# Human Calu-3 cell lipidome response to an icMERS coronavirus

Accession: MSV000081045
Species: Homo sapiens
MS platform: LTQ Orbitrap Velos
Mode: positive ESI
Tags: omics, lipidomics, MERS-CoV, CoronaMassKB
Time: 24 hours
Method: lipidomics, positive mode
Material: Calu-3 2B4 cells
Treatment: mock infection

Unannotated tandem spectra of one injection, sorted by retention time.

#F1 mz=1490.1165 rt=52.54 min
732.6159[90]
746.6379[11]
758.6270[100]
772.6602[13]
915.6401[6]
941.6809[5]
1431.1365[6]

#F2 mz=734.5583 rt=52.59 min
183.9622[100]
184.9615[26]
185.9748[10]

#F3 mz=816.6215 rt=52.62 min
184.0003[19]
629.6622[11]
630.6956[15]
631.6658[100]
718.6635[5]
757.6038[7]
758.6514[24]

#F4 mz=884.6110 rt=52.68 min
183.9983[22]
371.3970[13]
504.4278[25]
534.4351[13]
561.7072[22]
569.4815[11]
606.6733[13]
624.6566[14]
627.9246[19]
656.7596[12]
698.7116[14]
699.7697[21]
702.2144[14]
717.5639[12]
732.8513[12]
768.0505[23]
805.3918[17]
824.6794[100]
826.7501[13]
835.4702[12]
866.8610[11]
867.7606[31]

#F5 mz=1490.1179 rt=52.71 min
732.6771[77]
733.6605[92]
734.6790[24]
746.7050[11]
747.7781[11]
758.6705[89]
759.6832[100]
760.6842[30]
772.7709[10]
773.7292[15]
774.8759[4]
916.7576[5]
942.7131[6]
1432.2507[5]
1433.1543[7]

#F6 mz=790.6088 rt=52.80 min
184.0405[65]
524.4862[6]
591.6379[22]
603.7285[4]
604.7015[5]
605.6788[50]
649.7169[8]
692.6531[4]
730.6356[5]
732.6815[100]

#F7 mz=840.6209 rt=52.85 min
641.8318[4]
653.6682[5]
654.6978[11]
655.6874[100]
781.9158[5]
782.7111[43]

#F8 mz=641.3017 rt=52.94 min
249.3093[5]
267.2534[88]
340.0338[33]
622.7044[4]
624.2604[100]

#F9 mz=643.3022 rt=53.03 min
267.2263[47]
268.2815[20]
269.3029[22]
340.1224[17]
341.1230[6]
342.0742[27]
569.6968[5]
624.7619[7]
625.7156[26]
626.3440[100]

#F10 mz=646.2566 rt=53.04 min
146.0831[10]
191.2246[8]
225.0573[14]
268.2897[24]
269.2570[15]
271.2136[13]
304.3741[9]
323.3138[16]
341.2605[10]
348.3168[11]
368.3092[12]
457.7072[9]
506.3185[12]
516.4082[13]
530.0153[24]
571.6531[14]
588.4854[9]
595.6121[9]
611.4595[9]
627.7348[52]
628.6990[100]
629.4949[24]

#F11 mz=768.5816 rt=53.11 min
183.9905[100]
184.9822[23]
185.9927[7]
585.5691[6]
627.5964[6]
709.5554[25]

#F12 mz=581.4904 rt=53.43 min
135.1190[9]
171.1035[5]
181.1131[5]
185.0992[6]
187.1466[6]
199.2237[8]
201.1776[10]
225.2679[4]
261.2632[6]
265.2429[9]
267.2203[15]
279.2722[100]
283.2176[13]
325.3679[4]
409.4954[4]
489.5628[8]
507.5048[5]
523.4216[12]
525.2531[14]
562.6379[6]
563.6320[44]
564.5700[10]

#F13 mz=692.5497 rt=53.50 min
184.0732[100]
185.0767[20]
186.0775[5]
692.5521[5]

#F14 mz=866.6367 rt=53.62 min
184.1061[4]
655.7388[14]
667.7073[4]
681.7123[52]
683.7175[6]
781.8392[5]
806.8984[7]
807.7412[16]
808.7805[100]
828.8564[5]
848.8162[7]

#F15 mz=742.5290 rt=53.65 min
146.9818[14]
184.0732[100]
313.2737[11]
314.2771[15]
315.2801[7]
537.4874[8]
559.4691[10]
600.5073[4]
601.5099[33]

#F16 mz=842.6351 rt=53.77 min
183.9703[48]
655.7318[10]
656.7055[17]
657.6702[100]
783.6032[6]
784.7313[20]

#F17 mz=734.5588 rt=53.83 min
184.0198[100]
185.0031[23]
186.0007[10]

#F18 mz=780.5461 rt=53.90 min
184.0024[11]
597.5821[22]
721.5549[100]

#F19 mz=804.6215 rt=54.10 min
605.6406[100]
649.5869[24]
745.5757[10]
746.6398[22]

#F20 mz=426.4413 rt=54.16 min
136.8945[5]
159.1223[4]
189.1161[6]
216.1192[5]
259.2740[4]
262.2447[5]
297.3578[6]
300.3418[5]
331.3456[4]
353.3776[10]
366.2602[6]
370.4145[27]
384.3674[16]
385.1444[5]
390.3113[10]
392.9393[4]
397.9679[10]
408.4554[100]

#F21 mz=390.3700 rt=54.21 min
81.1022[6]
97.0505[7]
98.0212[8]
123.0427[6]
139.8587[38]
150.0458[5]
162.1148[18]
164.9773[7]
166.1028[36]
206.1883[15]
207.1880[16]
212.1124[7]
236.1858[6]
280.0237[16]
293.1400[15]
306.3456[6]
327.2727[6]
330.3997[22]
339.2766[6]
371.3668[5]
372.3982[57]
373.3546[100]

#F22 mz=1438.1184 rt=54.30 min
690.6861[7]
691.6815[9]
692.6493[100]
706.7324[9]
746.6756[70]
747.6700[10]
760.6838[14]
929.6917[12]
1379.2654[5]

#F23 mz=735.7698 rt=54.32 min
183.9668[6]
350.2174[33]
359.2558[8]
361.2657[27]
364.2672[8]
368.3865[15]
369.3849[14]
376.2618[100]
378.2786[24]
387.2921[18]
595.6090[5]
718.5366[18]

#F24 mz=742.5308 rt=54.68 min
183.9967[24]
601.5729[100]
682.5576[16]
683.5577[6]

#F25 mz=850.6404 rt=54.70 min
184.0278[6]
221.9804[6]
577.6151[6]
605.5320[4]
629.7250[6]
639.7160[6]
651.6339[99]
665.6600[17]
683.5908[5]
709.7700[5]
729.5942[14]
749.5611[21]
768.6096[100]
769.3840[6]
791.6235[24]
792.6685[19]
806.7592[6]
807.6131[4]
832.6664[8]

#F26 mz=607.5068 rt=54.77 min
266.2979[6]
267.1535[5]
279.2375[100]
309.2975[7]
551.4319[18]
589.5810[11]

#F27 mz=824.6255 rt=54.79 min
184.0132[23]
340.2162[4]
464.3271[6]
625.6445[14]
638.7555[6]
639.6027[100]
641.7227[5]
683.6306[6]
742.6719[29]
765.5247[18]
766.5842[43]
767.6230[4]
806.6650[19]

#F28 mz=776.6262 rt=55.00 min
183.9771[9]
385.2832[21]
386.3002[35]
387.2930[25]
390.3019[75]
391.2828[100]
392.2863[56]
577.5615[6]
591.5817[20]
635.5877[10]
758.6155[26]

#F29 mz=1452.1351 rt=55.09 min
716.6675[4]
717.9529[10]
718.6737[100]
732.6790[11]
734.6224[70]
735.6394[5]
748.6099[13]
917.6843[8]
1393.1156[5]

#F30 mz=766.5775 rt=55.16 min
184.0180[40]
625.5586[100]
707.5669[18]

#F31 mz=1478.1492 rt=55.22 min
717.8121[6]
718.6377[100]
732.6471[11]
734.5970[12]
744.6494[20]
760.6218[72]
761.6207[5]
774.6539[14]
943.6871[9]
1419.2113[6]

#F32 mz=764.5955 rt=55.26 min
183.9805[100]
184.9848[48]
185.9931[43]
186.9846[8]
705.5585[18]

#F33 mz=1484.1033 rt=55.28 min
716.7313[74]
718.6522[9]
719.8423[20]
721.1588[27]
730.8301[7]
732.9153[9]
742.8054[100]
747.9031[8]
751.3120[5]
756.7485[20]
762.8867[10]
764.7829[26]
766.5941[29]
768.5906[31]
803.8428[12]
832.3903[4]
901.8406[9]
1425.2970[29]
1448.4325[8]

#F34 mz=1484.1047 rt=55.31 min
692.8582[6]
716.7504[12]
718.6971[36]
726.6797[5]
732.6768[11]
742.8091[37]
744.7137[88]
758.6566[17]
763.6864[12]
768.2086[15]
768.8541[100]
769.6523[9]
782.8377[56]
794.7439[12]
813.8514[7]
901.9512[11]
1427.4679[10]

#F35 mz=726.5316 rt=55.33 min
361.3259[19]
362.3125[31]
363.3079[17]
364.2978[84]
365.3128[100]
366.2937[35]
601.6330[11]
667.5784[6]
707.5892[28]
708.6067[29]

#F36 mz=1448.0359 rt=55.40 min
361.2240[10]
364.2135[27]
583.5104[12]
706.5587[5]
723.9282[12]
724.5671[100]
946.7831[19]

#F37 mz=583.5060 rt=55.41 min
201.2425[5]
203.1548[8]
261.2000[4]
267.3289[8]
269.2106[19]
271.2443[4]
277.2710[7]
279.2500[100]
285.2026[13]
287.2618[6]
425.5005[5]
491.5183[12]
509.5678[6]
547.6823[4]
565.5922[29]

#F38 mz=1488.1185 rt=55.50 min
599.6810[11]
600.3522[9]
667.7332[12]
669.6161[15]
718.6847[9]
719.6918[25]
720.6343[29]
723.6082[5]
728.5674[42]
742.2902[9]
744.7109[100]
745.7253[8]
746.7457[14]
758.8902[12]
769.6821[8]
770.5217[16]
782.6865[60]
884.6819[14]
902.7474[7]
911.9342[28]
953.9397[12]
1429.2006[27]

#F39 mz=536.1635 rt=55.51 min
147.0656[16]
149.0449[41]
167.0554[4]
221.0844[14]
223.0637[9]
281.0512[100]
299.0618[60]
326.9659[13]
341.0176[15]
344.9766[15]
359.0287[9]
415.0369[48]

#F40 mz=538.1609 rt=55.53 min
147.0655[27]
149.0447[70]
150.0437[10]
151.0414[20]
221.0844[18]
223.0653[12]
225.0590[8]
281.0510[87]
282.0516[40]
283.0482[100]
299.0614[51]
300.0620[25]
301.0588[67]
328.9632[19]
341.0171[8]
343.0152[22]
344.9756[8]
346.9742[22]
361.0258[13]
415.0363[11]
416.0365[15]
417.0345[87]

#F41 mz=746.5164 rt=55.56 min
120.9660[9]
164.0082[11]
184.0732[100]
185.0767[13]
279.2679[5]
463.2220[7]
605.4898[12]
703.4673[9]

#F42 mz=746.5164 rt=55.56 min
183.9985[55]
184.9906[8]
386.2372[6]
481.2660[4]
605.5244[18]
623.5682[8]
703.5265[100]

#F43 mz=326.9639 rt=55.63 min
82.9323[13]
99.0055[9]
186.1765[4]
209.1034[7]
223.0746[5]
250.9689[100]
274.1665[7]
285.0143[10]
291.2504[8]
292.1817[5]
295.3164[8]
309.1602[33]
310.2738[21]

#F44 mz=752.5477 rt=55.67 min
267.3082[4]
361.2949[6]
362.2850[11]
363.3062[10]
364.2669[70]
365.2732[100]
366.2557[51]
387.2885[26]
388.2991[54]
389.3355[38]
390.2974[34]
391.2762[50]
392.3049[28]
693.5129[17]
733.6800[5]
734.6153[59]

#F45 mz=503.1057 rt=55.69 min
147.0655[38]
149.0448[100]
167.0553[11]
221.0842[26]
239.0950[7]
281.0510[94]
299.0616[56]
326.9657[36]
341.0176[22]
344.9764[38]
359.0284[13]
415.0368[24]

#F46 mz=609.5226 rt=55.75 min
135.1086[5]
203.1480[4]
267.2320[4]
269.2325[8]
277.2435[7]
279.2541[100]
285.2786[6]
287.2408[7]
305.2927[29]
311.2650[9]
517.6075[6]
535.5806[5]
573.6550[5]
591.7051[37]

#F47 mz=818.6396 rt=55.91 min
183.9789[100]
504.3670[6]
552.4374[7]
619.7398[5]
633.6479[32]
677.5378[23]
758.5833[6]
759.6027[34]
760.6494[44]

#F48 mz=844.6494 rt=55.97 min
146.9815[14]
184.0732[100]
661.5469[14]
785.5402[9]

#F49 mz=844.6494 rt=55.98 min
184.1008[9]
659.6142[26]
661.7272[5]
784.6531[11]
785.6432[74]
786.7001[100]

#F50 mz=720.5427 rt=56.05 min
184.0731[100]
185.0768[15]
186.0776[6]
579.5257[12]

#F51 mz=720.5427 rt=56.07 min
184.0090[18]
577.6339[11]
578.6652[26]
579.5963[100]

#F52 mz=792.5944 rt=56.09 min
184.0733[100]
651.5346[44]
652.5386[14]

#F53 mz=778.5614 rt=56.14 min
387.3479[26]
388.3486[48]
389.3275[28]
390.3358[82]
391.3271[100]
392.3290[48]
637.6365[5]
719.5859[9]
759.6796[12]
760.6638[29]

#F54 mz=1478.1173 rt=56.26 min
691.9603[6]
692.6376[31]
717.6866[12]
718.6534[100]
732.6332[18]
734.7893[5]
735.7320[5]
744.7834[15]
745.7530[4]
746.6904[4]
748.5681[6]
760.6536[71]
761.8046[5]
774.7156[14]
786.7117[31]
787.7707[9]
943.6594[8]
1419.1862[10]

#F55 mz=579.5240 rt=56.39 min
121.1029[12]
122.9844[11]
135.0475[11]
136.9851[12]
149.0513[11]
151.0395[14]
237.1327[34]
238.1618[34]
239.1623[52]
240.1599[42]
241.2098[10]
247.2426[19]
248.2611[24]
265.1797[97]
266.1905[100]
267.2837[21]
268.2717[21]
321.3110[15]
322.2681[16]
323.3805[8]
522.5640[11]
561.6336[24]

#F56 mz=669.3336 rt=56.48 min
277.2609[11]
295.2598[100]
339.9962[35]
651.5942[17]
652.3792[69]

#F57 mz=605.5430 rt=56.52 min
134.9909[13]
135.9890[4]
137.0084[4]
149.0312[11]
151.0306[6]
153.0253[4]
163.0461[6]
165.0710[5]
247.1963[24]
248.1889[19]
249.1916[5]
265.2020[100]
266.2075[90]
267.2140[20]
321.2635[18]
322.2607[20]
323.2767[6]
530.5449[23]
531.5258[10]
548.6548[5]

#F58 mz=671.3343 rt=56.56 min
266.2703[6]
277.1817[8]
295.2936[40]
297.3521[22]
340.0391[12]
341.1129[10]
341.9745[21]
652.3829[8]
654.2783[100]

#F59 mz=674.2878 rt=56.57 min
311.2841[29]
364.3189[100]
655.6762[5]
656.6255[33]
657.5964[9]

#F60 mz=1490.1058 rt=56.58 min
603.6208[60]
604.5808[90]
605.7466[59]
704.6470[27]
719.0215[13]
730.7420[44]
732.7398[14]
734.6844[9]
743.8971[12]
744.8145[31]
745.6815[50]
746.6331[18]
757.9039[11]
758.7122[24]
760.7110[100]
770.7893[19]
771.9852[14]
774.6840[13]
786.4960[26]
913.6970[9]
941.8561[10]
969.9591[13]

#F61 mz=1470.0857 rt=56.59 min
603.6716[100]
604.8258[10]
706.5051[8]
708.8407[17]
709.8651[7]
734.7341[17]
735.7719[42]
736.5215[9]
744.3735[29]
778.4158[7]
966.8750[13]

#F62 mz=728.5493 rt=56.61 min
363.3930[18]
364.3605[89]
365.3325[100]
366.3100[40]
587.6135[6]
710.6533[24]

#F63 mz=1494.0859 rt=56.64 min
392.7346[6]
603.6631[17]
604.6210[5]
707.7584[5]
720.8792[4]
732.5753[14]
733.7506[44]
734.5971[91]
735.6288[60]
736.4984[5]
748.6377[18]
749.6578[11]
760.7118[100]
761.7039[74]
762.7766[13]
768.1400[5]
774.7636[15]
775.7394[16]
917.4347[12]
943.5709[12]
1435.1837[12]
1436.2708[9]
